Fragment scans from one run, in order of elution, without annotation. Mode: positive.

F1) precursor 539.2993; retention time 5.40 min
#m/z|height
148.0061|27
184.0709|71
395.2564|19
413.2637|13
423.3223|29
424.3254|8
441.3322|100
442.3390|37
457.3152|10
459.3455|74
460.3389|32
484.2553|14
485.2572|9
520.2462|18

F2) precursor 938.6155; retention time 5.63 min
#m/z|height
104.1074|22
457.2318|48
458.2366|12
516.3044|100
517.3087|26
518.3148|5

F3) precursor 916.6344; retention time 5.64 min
#m/z|height
104.1066|18
184.0735|42
476.3145|6
494.3244|100
495.3278|23
496.3263|5

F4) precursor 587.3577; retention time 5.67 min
#m/z|height
104.1080|10
184.0574|9
184.0754|10
189.1285|15
203.1409|33
240.1046|12
243.1735|37
255.1691|10
276.1254|13
305.0295|8
337.2102|11
411.3169|24
457.2462|11
587.3547|100

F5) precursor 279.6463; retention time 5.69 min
#m/z|height
104.0997|6
124.9999|23
149.0167|6
172.9595|7
181.0284|17
184.0365|9
184.0728|100
185.0796|9
190.9635|6
216.9749|16
228.9807|8
240.1006|50
257.1034|5
258.0363|5

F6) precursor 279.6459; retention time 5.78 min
#m/z|height
104.1076|28
112.9905|12
125.0002|8
131.0024|11
149.0116|13
162.9453|8
167.0215|9
184.0729|100
190.9647|12
198.9682|10
216.9763|30
228.9804|23
240.0999|20
258.0444|10

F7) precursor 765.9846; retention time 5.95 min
#m/z|height
104.1072|52
184.0737|45
313.2664|4
459.2435|50
460.2499|10
496.3405|35
497.3388|8
518.3210|100
519.3244|31
520.3318|5
522.3585|8
544.3365|7

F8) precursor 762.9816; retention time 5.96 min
#m/z|height
104.1084|74
184.0735|34
185.0785|5
459.1895|6
459.2459|50
460.2467|8
496.3383|30
497.3532|6
518.3192|100
519.3201|12
520.3301|8
544.3151|5
632.2764|4

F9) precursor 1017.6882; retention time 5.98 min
#m/z|height
104.1073|19
184.0733|100
185.0776|7
459.2457|17
460.2523|5
496.3384|57
497.3414|17
518.3213|42
519.3239|16
520.3359|7
522.3514|34
523.3587|11
1017.6909|6

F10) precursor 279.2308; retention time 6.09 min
#m/z|height
95.0846|22
104.1057|30
109.0998|13
112.9892|13
131.0007|18
136.9315|20
149.0150|16
172.9485|13
184.0736|100
190.9639|25
198.9674|17
216.9821|52
228.9822|33
246.9871|12

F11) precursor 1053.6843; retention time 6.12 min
#m/z|height
104.1075|27
485.2620|8
518.3214|9
522.3536|42
523.3575|12
524.3677|5
532.3372|29
533.3392|10
544.3367|100
545.3418|23
546.3378|6
1043.6975|4
1053.6903|17

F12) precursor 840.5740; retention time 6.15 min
#m/z|height
104.1070|54
133.0873|10
146.9791|8
184.0732|7
277.2184|9
459.2469|16
473.2628|24
485.2627|100
486.2645|23
518.3208|21
532.3345|20
544.3364|100
545.3311|26
546.3481|9

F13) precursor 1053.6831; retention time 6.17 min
#m/z|height
104.1082|54
473.2644|27
474.2659|9
485.2617|27
486.2706|10
518.3225|6
522.3575|7
532.3348|100
533.3381|27
534.3292|5
544.3353|73
545.3416|21
546.3316|6
1053.6807|8

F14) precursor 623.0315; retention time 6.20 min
#m/z|height
331.9504|10
351.9575|7
373.9594|7
393.9682|19
413.9717|9
415.9677|13
455.9840|18
457.9821|6
475.9932|19
477.9897|39
540.0046|100
541.0123|18
558.0169|34
623.0317|82

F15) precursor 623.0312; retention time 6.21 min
#m/z|height
289.9447|7
331.9483|11
351.9571|8
373.9697|7
393.9712|22
413.9791|14
415.9701|14
455.9885|19
475.9984|20
477.9875|41
540.0047|100
541.0085|13
558.0153|27
623.0308|93

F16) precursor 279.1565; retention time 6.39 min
#m/z|height
104.1070|12
112.9847|6
121.0344|5
136.9299|8
149.0228|100
150.0280|12
154.9393|9
172.9525|19
184.0716|36
190.9600|30
198.9691|12
216.9784|24
228.9808|19
244.0254|5

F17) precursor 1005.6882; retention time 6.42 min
#m/z|height
104.1072|12
184.0735|31
506.3607|6
524.3690|100
525.3727|28
526.3770|6

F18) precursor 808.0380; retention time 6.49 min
#m/z|height
104.1073|24
184.0705|6
487.2777|24
488.2929|4
546.3502|100
547.3543|23
548.3355|5

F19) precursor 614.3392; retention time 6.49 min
#m/z|height
104.1070|31
129.0686|11
140.0753|6
146.9816|13
341.1500|9
341.3027|15
364.1666|6
465.2241|6
487.2099|12
487.2710|100
488.2830|25
546.3396|31
547.3337|8
547.3691|11

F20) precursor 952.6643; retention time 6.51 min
#m/z|height
104.1073|27
487.2795|44
488.2843|13
546.2556|6
546.3509|100
547.3550|28
548.3564|6

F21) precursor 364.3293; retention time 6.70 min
#m/z|height
109.0987|3
111.0583|3
124.0954|3
127.0703|3
139.0744|12
140.0835|4
179.0079|3
190.9671|3
193.1140|3
294.3182|4
336.3356|3
337.3439|3
362.2408|3
364.3289|100

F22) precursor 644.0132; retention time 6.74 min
#m/z|height
103.0597|6
184.0771|6
199.0169|9
268.9692|9
286.9894|78
287.9993|9
304.9923|12
309.1992|6
363.2627|7
459.2392|8
465.2323|100
465.3658|7
466.2314|24
467.2317|6

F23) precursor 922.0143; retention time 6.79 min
#m/z|height
104.1114|7
135.0028|7
148.0033|6
162.0513|6
226.9540|8
250.8655|7
267.2686|6
301.1383|15
421.2218|6
425.0875|6
459.2412|10
487.2822|5
518.3109|12
922.0126|100

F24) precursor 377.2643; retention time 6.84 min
#m/z|height
95.0913|6
131.0853|5
145.0941|7
149.0145|5
159.0942|6
169.1017|6
182.0395|5
234.1339|5
237.0992|5
237.1467|12
241.2035|5
250.1578|8
335.2248|18
377.2663|100

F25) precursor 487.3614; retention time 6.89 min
#m/z|height
150.0563|4
184.0727|4
206.0642|3
248.0903|3
290.1108|3
297.1040|2
315.1246|7
332.1503|13
333.1519|4
350.1609|47
351.1591|12
352.1383|3
352.1645|2
487.3599|100

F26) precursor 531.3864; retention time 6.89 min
#m/z|height
104.1066|3
109.1032|3
174.0299|3
194.9989|6
240.1145|3
278.9588|2
369.3110|3
413.2966|4
473.2731|3
489.2241|4
489.2829|13
490.2958|4
493.3203|4
531.3916|100

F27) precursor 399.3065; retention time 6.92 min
#m/z|height
101.0994|2
133.0988|2
171.1382|2
184.0747|9
199.0728|6
230.1936|2
264.2636|6
265.2802|3
299.1713|3
311.2956|4
341.1785|7
399.3046|100

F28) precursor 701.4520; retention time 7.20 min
#m/z|height
184.0774|5
349.1666|6
349.2039|27
350.2079|6
373.1356|7
373.2119|100
374.2177|26
375.2021|6

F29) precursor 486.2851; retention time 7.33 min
#m/z|height
286.1466|7
304.1507|5
332.1474|23
333.1558|5
350.1587|100
351.1605|24
486.2850|4

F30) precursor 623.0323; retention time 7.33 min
#m/z|height
289.9427|9
331.9522|11
351.9633|7
393.9680|22
413.9703|11
415.9666|10
455.9854|17
457.9785|7
475.9863|23
477.9914|37
540.0048|100
541.0042|9
558.0164|36
623.0307|100

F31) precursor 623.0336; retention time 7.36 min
#m/z|height
289.9362|12
331.9536|16
351.9650|10
393.9675|31
395.9678|9
413.9793|21
415.9656|19
455.9894|17
475.9924|28
477.9893|39
540.0079|89
541.0049|10
558.0104|28
623.0337|100

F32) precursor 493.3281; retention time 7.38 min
#m/z|height
104.1074|15
184.0734|100
493.3251|43

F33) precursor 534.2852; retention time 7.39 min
#m/z|height
120.0792|4
335.1412|4
380.1442|22
381.1458|5
398.1568|100
399.1613|26
461.2661|5
493.3132|20
494.3341|9

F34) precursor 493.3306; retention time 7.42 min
#m/z|height
104.1060|14
184.0728|100
313.2682|5
493.3247|12

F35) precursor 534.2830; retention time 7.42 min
#m/z|height
120.0821|14
135.0039|5
205.0544|6
334.1334|7
341.3075|5
352.1550|5
380.1443|27
381.1564|10
398.0794|6
398.1589|100
399.1642|19
400.0573|5
400.1617|6
493.3304|8

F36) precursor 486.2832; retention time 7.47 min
#m/z|height
332.1475|25
333.1544|4
350.1584|100
351.1612|26

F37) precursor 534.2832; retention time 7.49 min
#m/z|height
120.0790|4
380.1485|22
381.1485|4
398.1581|100
399.1604|24
400.1655|6

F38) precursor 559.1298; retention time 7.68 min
#m/z|height
180.0308|6
223.0612|5
224.0634|5
225.0558|7
227.0485|8
270.9747|5
287.0050|6
299.0672|5
299.1035|4
301.0516|4
302.0698|5
356.0737|4
357.0704|8
559.1280|100

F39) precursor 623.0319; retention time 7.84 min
#m/z|height
269.9377|10
331.9496|11
351.9632|10
393.9673|20
413.9713|17
415.9715|12
455.9907|18
475.9967|23
477.9882|40
540.0066|99
541.0112|16
557.9716|12
558.0135|29
623.0307|100

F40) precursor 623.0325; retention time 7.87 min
#m/z|height
204.9753|9
289.9442|10
331.9565|12
393.9703|25
413.9778|12
415.9672|10
455.9374|9
455.9849|19
475.9952|25
477.9851|35
540.0063|100
541.0074|11
558.0198|30
623.0284|78

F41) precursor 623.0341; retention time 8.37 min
#m/z|height
226.9389|10
331.9568|11
351.9514|13
353.9490|11
393.9703|26
413.9776|19
415.9641|15
455.9797|17
475.9907|29
477.9954|38
540.0072|95
541.0104|14
558.0170|26
623.0334|100

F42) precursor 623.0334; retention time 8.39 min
#m/z|height
200.9516|12
226.9525|18
289.9458|13
351.9608|12
393.9744|23
413.9594|13
415.9715|23
455.9714|21
475.9874|21
477.9877|43
540.0019|100
541.0068|12
558.0138|41
623.0297|89

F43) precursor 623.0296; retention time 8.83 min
#m/z|height
158.9683|17
216.9226|28
226.9505|54
289.9429|11
290.9300|12
353.9589|12
393.9685|39
413.9812|15
415.9763|18
455.9837|26
477.9896|30
540.0059|82
558.0250|32
623.0371|100

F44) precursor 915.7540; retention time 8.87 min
#m/z|height
200.9535|9
216.9222|5
226.9534|10
310.9317|4
336.9346|7
469.3630|100
470.3659|24
471.3604|7
912.6201|5
913.6492|6

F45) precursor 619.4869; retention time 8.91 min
#m/z|height
135.0025|24
274.9172|18
284.9083|15
287.9489|17
325.2071|15
393.9705|52
413.9708|34
415.9747|22
455.9834|29
457.9689|15
475.9918|32
477.9886|61
540.0104|100
558.0143|39

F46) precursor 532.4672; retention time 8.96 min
#m/z|height
134.9344|4
135.0041|11
158.9661|5
184.8834|5
190.9236|8
192.9221|11
200.8665|4
200.9538|31
226.9494|7
270.9836|5
333.1923|4
398.1343|6
473.2648|4
532.4604|100

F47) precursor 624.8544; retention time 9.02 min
#m/z|height
158.9613|6
200.9528|6
216.9175|11
226.9472|18
455.9804|5
477.9951|5
539.9763|12
540.0072|14
558.0107|5
558.4811|16
559.4850|5
621.8815|5
622.0294|100
623.0312|23

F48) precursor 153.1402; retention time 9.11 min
#m/z|height
96.0631|4
96.0825|9
111.0920|14
124.0977|4
125.1072|11
136.0931|5
153.1388|100

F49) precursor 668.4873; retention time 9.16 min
#m/z|height
158.9579|8
200.9518|57
216.9269|9
226.9530|28
235.0878|8
252.2674|8
264.2632|31
270.9774|8
282.2765|100
283.2773|25
514.3491|15
532.2912|11
532.3644|26
668.4880|13

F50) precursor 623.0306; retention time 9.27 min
#m/z|height
216.9225|17
226.9482|20
336.9480|18
351.9577|21
353.9511|25
393.9568|16
415.9718|21
416.9617|21
475.9933|21
477.9456|17
477.9906|67
540.0018|100
558.0187|45
623.0314|97

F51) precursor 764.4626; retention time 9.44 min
#m/z|height
158.9645|100
159.9633|6
184.0775|6
216.9247|6
226.9493|65
421.2280|5
560.4977|38
561.4464|5
561.5062|14

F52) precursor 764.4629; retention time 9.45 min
#m/z|height
158.9647|100
216.9288|4
218.9161|4
226.9529|71
227.9591|10
560.5013|50
561.5011|11
562.4766|5

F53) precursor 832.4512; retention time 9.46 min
#m/z|height
158.9641|38
226.9530|100
227.9602|7
294.9360|6
560.4944|15
561.5032|10

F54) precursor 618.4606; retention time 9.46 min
#m/z|height
216.9247|12
226.9371|12
228.9821|9
455.9900|9
475.9886|15
477.9859|13
539.9583|16
540.0110|35
558.0345|13
560.3817|14
560.5065|100
561.4481|11
561.5119|54
615.4746|10

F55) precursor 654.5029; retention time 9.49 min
#m/z|height
135.0002|11
158.9688|7
200.9426|8
216.9243|16
226.8990|7
226.9578|21
244.9823|19
258.9106|6
586.5193|100
587.3792|8
587.4565|11
587.5231|62
588.4820|10
588.5329|11

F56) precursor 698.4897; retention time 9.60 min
#m/z|height
158.9634|19
200.9551|5
216.9264|5
218.9203|13
226.9532|41
560.4950|24
561.4999|6
562.4315|9
562.5146|100
563.5233|33
564.5353|9
574.5149|6
645.3670|8
646.3745|7

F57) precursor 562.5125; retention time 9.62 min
#m/z|height
135.0040|7
158.9635|22
175.0311|5
192.9268|5
206.8891|7
226.9512|6
236.0229|5
263.2509|5
264.2719|13
559.5083|11
560.2623|9
560.3885|6
560.4910|37
562.5085|100

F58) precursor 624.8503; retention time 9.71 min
#m/z|height
135.0054|9
158.9641|27
200.9556|8
216.9227|19
218.9222|12
226.9501|55
393.9684|5
455.9855|6
475.9951|6
477.9920|8
539.9904|14
622.0313|100
622.9601|8
623.0310|21

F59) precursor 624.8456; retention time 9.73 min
#m/z|height
158.9635|30
200.9464|10
216.9229|50
218.9202|19
226.9519|62
331.9392|7
393.9554|10
415.9830|10
478.0110|9
539.9923|20
558.0031|12
621.8959|8
622.0324|100
623.0299|28

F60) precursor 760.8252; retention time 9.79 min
#m/z|height
135.0065|6
158.9631|24
184.0753|6
200.9589|6
216.9226|55
218.9220|10
226.9514|100
270.9681|8
294.9359|11
352.8524|6
352.8973|15
362.9271|7
420.8892|23
422.8936|5

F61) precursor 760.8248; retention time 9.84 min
#m/z|height
135.0072|8
136.0101|5
158.9650|16
176.0690|6
184.0775|8
216.9242|49
218.9262|16
226.9533|100
294.9471|7
336.9417|5
352.8955|19
362.9247|10
420.9143|7
421.2401|10

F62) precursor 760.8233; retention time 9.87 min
#m/z|height
101.0747|10
134.9994|7
158.9634|24
184.0788|8
200.9521|12
216.9236|50
218.9163|17
226.9506|100
284.9078|7
294.9257|6
352.8997|10
354.8942|9
362.9329|10
420.8668|8

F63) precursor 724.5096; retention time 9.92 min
#m/z|height
226.9512|5
588.5322|41
589.5378|19
685.4387|100
686.4366|35
687.4438|5

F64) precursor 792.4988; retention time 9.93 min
#m/z|height
135.0044|4
158.9643|100
200.9485|8
216.9078|14
226.9523|75
270.9828|6
314.9990|4
322.8723|4
352.8889|4
588.5237|27
589.5385|15

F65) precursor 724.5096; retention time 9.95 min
#m/z|height
216.9236|8
588.5324|100
589.5339|37
590.5364|7
685.4369|75
686.4390|25

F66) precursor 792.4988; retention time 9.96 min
#m/z|height
158.9638|100
200.9529|6
216.9224|13
218.9211|4
226.9516|95
270.9735|4
294.9276|5
352.8875|5
420.8913|5
588.5325|30
589.5338|16

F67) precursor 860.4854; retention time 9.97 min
#m/z|height
158.9643|41
200.9509|6
226.9021|4
226.9519|100
227.9596|6
270.9781|5
294.9382|10
420.8847|7
588.5278|15
589.5327|6

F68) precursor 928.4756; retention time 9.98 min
#m/z|height
158.9653|29
216.9202|6
226.8993|6
226.9523|100
294.9364|6
352.8942|7
362.9286|4
588.5353|16
589.5141|6

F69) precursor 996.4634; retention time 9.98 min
#m/z|height
158.9657|19
226.9525|100
227.9544|5
294.9359|12
362.9250|15
430.9225|5
588.5328|4
589.5417|5

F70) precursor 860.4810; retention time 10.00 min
#m/z|height
158.9654|42
159.9657|4
200.9549|5
216.9215|9
226.9508|100
227.9608|4
244.9767|5
270.9772|6
294.9344|11
588.4720|5
588.5292|11
589.5093|5

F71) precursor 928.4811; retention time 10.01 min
#m/z|height
158.9614|21
226.9519|100
294.9421|8
352.8973|5
420.8694|5
588.5298|13
589.5336|5

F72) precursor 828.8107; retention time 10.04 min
#m/z|height
158.9630|11
216.9212|33
218.8954|8
218.9215|23
226.9500|100
227.9577|6
284.9166|10
294.9302|9
352.8479|5
352.9004|19
354.8806|6
362.9175|10
420.8819|16
430.9085|11

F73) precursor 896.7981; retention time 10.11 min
#m/z|height
135.0011|17
158.9638|17
216.9195|50
218.9223|17
226.9491|100
270.9813|13
294.9427|19
352.8924|34
354.8942|22
362.9236|23
420.8799|26
422.8755|18
430.9254|17
488.8587|12

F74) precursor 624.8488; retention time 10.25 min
#m/z|height
135.0051|9
158.9627|31
200.9462|11
216.9234|68
218.9092|10
226.9501|75
343.2561|36
344.2655|8
415.9606|9
421.2257|11
476.0020|12
539.9986|21
622.0315|100
623.0151|28

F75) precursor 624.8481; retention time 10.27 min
#m/z|height
158.9403|11
158.9648|45
200.9554|14
216.9242|55
218.9228|10
226.9501|71
343.2565|50
345.2678|8
421.2354|15
477.9909|13
540.0097|23
558.0131|10
622.0234|100
623.0276|21

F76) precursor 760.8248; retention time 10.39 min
#m/z|height
158.9631|21
200.9545|8
216.9208|50
218.9201|12
226.9089|10
226.9515|100
270.9733|8
284.9108|6
352.8959|12
354.8915|9
362.9235|7
420.8786|12
430.9019|6
488.8689|6

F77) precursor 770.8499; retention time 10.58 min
#m/z|height
158.9641|18
226.9503|100
227.9552|6
294.9315|9
362.9233|23
430.9102|9

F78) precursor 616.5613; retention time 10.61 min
#m/z|height
135.0066|4
216.9168|13
218.9199|5
226.9546|9
236.2056|4
236.2446|7
264.2727|8
284.9222|5
616.5573|100

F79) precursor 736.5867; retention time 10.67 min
#m/z|height
134.9979|14
158.9676|23
162.0577|8
170.9670|6
200.9524|15
216.9295|8
226.9505|100
270.9666|11
329.2274|8
362.9192|12
668.5920|97
669.5974|52
670.6131|13
672.6310|6

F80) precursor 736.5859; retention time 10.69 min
#m/z|height
107.9675|6
135.0020|9
158.9670|21
200.9537|8
226.9527|61
270.9804|18
362.9079|6
430.8991|6
668.4324|6
668.5922|100
669.5975|36
670.5574|5
670.6117|10
673.4827|7

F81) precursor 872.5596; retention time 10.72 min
#m/z|height
158.9680|34
226.9517|100
227.9568|5
270.9757|14
294.9380|8
336.9265|5
362.9234|14
430.8779|7
430.9113|11
566.8646|5
668.5966|16
669.5926|8
868.6909|7
869.7132|5

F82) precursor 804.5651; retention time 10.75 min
#m/z|height
120.9864|10
158.9701|13
184.0420|9
226.9173|14
226.9518|65
262.9534|8
270.9804|12
294.9330|8
362.8842|11
362.9328|21
668.5871|100
669.5054|10
669.5880|42
670.6083|10

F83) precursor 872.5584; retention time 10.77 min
#m/z|height
158.9647|15
226.9487|100
270.9767|8
352.8932|5
362.9198|18
430.9173|9
474.9436|4
498.8786|5
668.6041|12
669.6005|4
869.6392|4

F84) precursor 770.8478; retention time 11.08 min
#m/z|height
158.9641|16
226.9511|100
294.9363|7
362.9258|16
430.9111|6

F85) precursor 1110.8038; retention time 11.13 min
#m/z|height
120.9909|6
158.9711|17
226.9518|100
362.9271|53
364.9246|10
367.0985|6
430.9139|61
432.9255|7
436.9986|6
498.9010|46
566.8948|40
634.8427|10
634.8679|13
702.8698|27

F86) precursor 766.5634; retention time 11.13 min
#m/z|height
135.0024|6
158.9417|5
158.9643|18
176.0664|4
226.9503|100
270.9813|12
294.9353|19
362.9298|14
430.8624|5
430.9170|7
630.5789|20
631.5797|15

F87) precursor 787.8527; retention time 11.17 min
#m/z|height
134.0195|10
134.9962|9
158.9653|18
167.0571|12
176.0681|20
184.0774|10
200.9668|11
216.9129|13
226.9546|100
243.9421|9
270.9761|13
312.0422|13
430.9056|10
656.5858|11

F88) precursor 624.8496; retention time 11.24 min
#m/z|height
158.9633|7
200.9478|6
216.9250|10
218.9208|8
226.9488|36
270.9788|4
288.1663|5
352.9003|6
421.2307|12
539.9960|6
554.9447|5
622.0265|100
623.0273|22

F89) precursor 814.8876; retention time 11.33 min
#m/z|height
135.0041|27
158.9655|11
184.0719|8
200.9557|40
226.9099|9
226.9541|80
269.9761|9
270.9789|100
271.9785|11
340.0340|8
352.9016|8
362.9359|10
474.9429|9
676.6167|8

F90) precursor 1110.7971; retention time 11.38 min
#m/z|height
162.0483|8
176.0714|7
226.9528|100
294.9278|7
362.9296|44
406.9572|8
430.9175|95
498.8445|8
498.8997|47
566.8471|9
566.8942|23
634.8368|7
634.8890|15
702.8737|12

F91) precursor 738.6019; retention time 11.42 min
#m/z|height
134.9830|5
158.9336|5
158.9681|9
176.0695|5
200.9534|6
226.9142|6
226.9485|34
270.9674|7
362.9176|5
670.6117|100
671.4907|8
671.6095|51
672.5982|4
672.6331|5

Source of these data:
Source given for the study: animalia
Acquired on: maXis
Preparation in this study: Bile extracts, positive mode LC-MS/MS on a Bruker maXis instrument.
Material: bile
Method: positive mode LC-MS/MS, maXis
Study: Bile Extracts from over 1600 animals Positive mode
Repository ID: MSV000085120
